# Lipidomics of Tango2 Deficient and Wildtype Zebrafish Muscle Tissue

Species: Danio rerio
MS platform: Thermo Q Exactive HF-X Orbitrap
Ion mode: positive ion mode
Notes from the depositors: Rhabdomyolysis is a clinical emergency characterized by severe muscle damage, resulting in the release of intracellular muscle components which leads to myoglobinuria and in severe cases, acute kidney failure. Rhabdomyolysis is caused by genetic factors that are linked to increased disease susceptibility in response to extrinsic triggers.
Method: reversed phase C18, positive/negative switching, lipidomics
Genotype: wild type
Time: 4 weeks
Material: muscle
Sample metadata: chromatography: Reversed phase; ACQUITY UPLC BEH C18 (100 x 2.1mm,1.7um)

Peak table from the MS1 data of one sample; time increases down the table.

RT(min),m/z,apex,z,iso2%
12.53,335.2583,3.3e6,-,-
12.56,593.4570,5.9e7,1,-
12.56,891.6484,4.8e7,1,-
12.56,869.6651,4.3e7,-,-
12.56,847.7282,3.4e7,1,14
12.56,640.5878,3.2e7,1,12
12.56,910.6932,2.6e7,1,-
12.56,591.4413,2.1e7,1,-
12.56,758.6068,1.6e7,1,-
12.56,893.6779,1.3e7,-,-
12.56,960.7669,1.0e7,1,-
12.56,656.5839,7.0e6,-,-
12.56,439.3784,7.0e6,-,-
12.56,1740.3848,5.4e6,1,-
12.56,671.5592,4.8e6,-,-
12.56,692.6193,3.5e6,-,-
12.56,929.7541,2.9e6,-,-
12.58,341.3051,6.3e7,1,-
12.58,579.5351,5.0e7,1,9
12.58,339.2895,3.8e7,1,-
12.58,936.7087,3.8e7,1,22
12.58,780.6718,3.6e7,1,-
12.58,645.5434,3.2e7,1,-
12.58,313.2737,2.6e7,1,-
12.58,387.2895,2.5e7,1,-
12.58,619.5277,1.7e7,1,-
12.58,618.6189,1.3e7,1,-
12.58,614.5723,1.1e7,1,-
12.58,922.7630,1.1e7,1,-
12.58,798.6849,1.1e7,-,-
12.58,655.5642,6.4e6,-,-
12.58,431.1345,6.2e6,-,-
12.58,629.5710,6.2e6,-,-
12.58,796.6435,5.3e6,-,-
12.58,1715.3724,4.9e6,1,-
12.58,984.7651,4.2e6,1,-
12.58,661.5137,3.9e6,-,-
12.58,985.8812,3.6e6,-,-
12.60,894.6931,4.5e7,1,-
12.60,636.6294,1.8e7,1,-
